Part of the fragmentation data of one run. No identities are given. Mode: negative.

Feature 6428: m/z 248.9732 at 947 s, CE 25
[112.984, 1], [248.973, 100]

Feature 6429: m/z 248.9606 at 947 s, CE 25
[112.984, 100]

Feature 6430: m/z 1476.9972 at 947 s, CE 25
[165.128, 41], [229.788, 53], [279.233, 62], [281.249, 100], [416.225, 38], [603.706, 38], [706.085, 38], [857.476, 44], [1092.602, 38], [1476.985, 43]

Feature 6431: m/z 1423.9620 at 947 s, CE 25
[110.954, 43], [111.064, 48], [138.957, 50], [281.249, 100], [335.108, 46], [344.046, 45], [417.247, 51], [554.105, 48], [580.308, 47], [1046.916, 65]

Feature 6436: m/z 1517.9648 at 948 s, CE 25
[97.480, 100], [125.165, 30], [268.824, 28], [281.248, 44], [404.634, 29], [465.801, 22], [514.664, 23], [891.605, 26], [1166.313, 31], [1193.032, 25]

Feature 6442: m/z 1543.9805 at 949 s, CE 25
[84.792, 40], [97.476, 100], [97.482, 77], [189.827, 41], [241.211, 44], [281.249, 94], [304.627, 40], [306.918, 43], [676.245, 44], [1315.590, 52]

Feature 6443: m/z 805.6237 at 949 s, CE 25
[388.197, 21], [493.026, 21], [627.524, 100], [759.615, 83]

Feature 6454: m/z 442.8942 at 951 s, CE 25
[91.442, 18], [96.465, 20], [97.478, 41], [102.956, 100], [112.984, 24], [134.259, 19], [238.368, 18], [349.828, 21]

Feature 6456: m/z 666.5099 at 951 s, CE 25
[138.036, 19], [152.995, 42], [241.217, 100], [288.293, 40], [377.213, 50], [464.384, 19], [496.745, 19], [501.038, 20], [548.113, 25], [666.513, 19]

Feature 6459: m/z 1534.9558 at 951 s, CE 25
[75.639, 31], [85.649, 30], [97.479, 32], [154.132, 29], [575.436, 100], [708.425, 28]

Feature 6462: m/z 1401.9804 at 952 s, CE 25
[78.957, 37], [152.995, 75], [253.217, 36], [255.233, 69], [281.249, 100], [389.207, 26], [391.224, 28], [417.239, 35], [671.465, 29], [1401.995, 31]

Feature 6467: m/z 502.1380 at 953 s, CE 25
[82.974, 28], [220.854, 42], [456.132, 100], [474.079, 29]

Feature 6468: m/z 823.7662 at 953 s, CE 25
[90.760, 12], [97.476, 100], [97.483, 29], [172.529, 10], [179.000, 12], [433.553, 13], [518.294, 12]

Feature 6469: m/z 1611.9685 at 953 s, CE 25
[97.476, 100], [97.482, 68], [222.204, 53], [281.318, 57], [486.823, 69], [546.816, 49], [783.678, 59]

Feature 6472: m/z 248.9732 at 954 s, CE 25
[112.984, 2], [248.973, 100]

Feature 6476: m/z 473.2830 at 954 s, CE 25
[121.039, 6], [153.004, 4], [165.043, 4], [200.257, 4], [211.872, 5], [305.994, 4], [379.684, 4], [405.774, 4], [444.926, 4], [473.282, 100]

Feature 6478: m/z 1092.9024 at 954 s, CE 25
[113.023, 14], [255.233, 100], [269.249, 8], [365.343, 9], [539.611, 5], [646.618, 24], [732.762, 6], [790.656, 23], [808.671, 8], [1058.253, 6]

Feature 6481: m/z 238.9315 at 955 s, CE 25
[102.956, 100], [112.984, 8], [118.841, 6], [195.139, 16]

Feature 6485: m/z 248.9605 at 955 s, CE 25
[112.984, 100]

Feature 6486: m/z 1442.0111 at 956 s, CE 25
[78.957, 27], [152.995, 48], [267.232, 40], [281.249, 100], [318.369, 13], [403.226, 21], [417.241, 31], [699.494, 22], [839.463, 13], [1369.051, 15]

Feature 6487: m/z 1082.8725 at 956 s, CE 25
[81.439, 25], [83.737, 29], [97.477, 100], [116.729, 37], [135.669, 27], [179.018, 30], [203.351, 33], [211.166, 25], [1082.877, 50]

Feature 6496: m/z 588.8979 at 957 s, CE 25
[80.800, 27], [94.766, 26], [97.479, 47], [112.984, 100], [131.612, 26], [248.960, 60], [411.223, 26]

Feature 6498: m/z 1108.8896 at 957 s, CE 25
[153.176, 93], [231.919, 81], [344.427, 86], [555.035, 93], [656.524, 100]

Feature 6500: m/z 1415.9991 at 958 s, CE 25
[94.082, 36], [152.995, 100], [255.233, 46], [281.248, 57], [627.276, 38], [700.731, 41], [978.899, 52], [1087.522, 43], [1199.732, 42], [1205.402, 44]

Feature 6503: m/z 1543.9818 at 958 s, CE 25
[88.690, 47], [97.477, 59], [104.001, 41], [109.581, 41], [132.535, 42], [190.093, 40], [314.863, 41], [575.402, 72], [575.483, 100], [1201.543, 41]

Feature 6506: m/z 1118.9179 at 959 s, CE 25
[102.094, 13], [159.110, 15], [200.094, 13], [274.132, 15], [281.249, 100], [332.270, 13], [493.381, 16], [556.982, 17]

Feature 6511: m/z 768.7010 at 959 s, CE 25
[99.947, 68], [127.840, 73], [168.969, 69], [181.911, 79], [238.174, 78], [314.818, 100], [552.737, 78]

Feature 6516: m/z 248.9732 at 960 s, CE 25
[112.984, 2], [248.973, 100]

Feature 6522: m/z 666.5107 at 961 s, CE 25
[152.996, 45], [241.217, 100], [288.293, 38], [377.208, 43], [395.223, 26], [421.463, 21], [473.363, 28]

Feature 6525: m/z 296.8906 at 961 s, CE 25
[92.927, 100], [102.956, 61], [105.661, 13]

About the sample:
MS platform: Thermo Q Exactive Orbitrap
Study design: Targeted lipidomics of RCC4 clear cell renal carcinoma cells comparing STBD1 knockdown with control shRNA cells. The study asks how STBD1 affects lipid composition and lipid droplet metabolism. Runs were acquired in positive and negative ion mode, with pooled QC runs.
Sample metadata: method: negative ion mode; run type: pooled QC; chromatography: Reversed phase; ACQUITY UPLC CSH C18 (150 x 2.1mm,1.7um); material: Renal cancer cells (RCC4)
Study: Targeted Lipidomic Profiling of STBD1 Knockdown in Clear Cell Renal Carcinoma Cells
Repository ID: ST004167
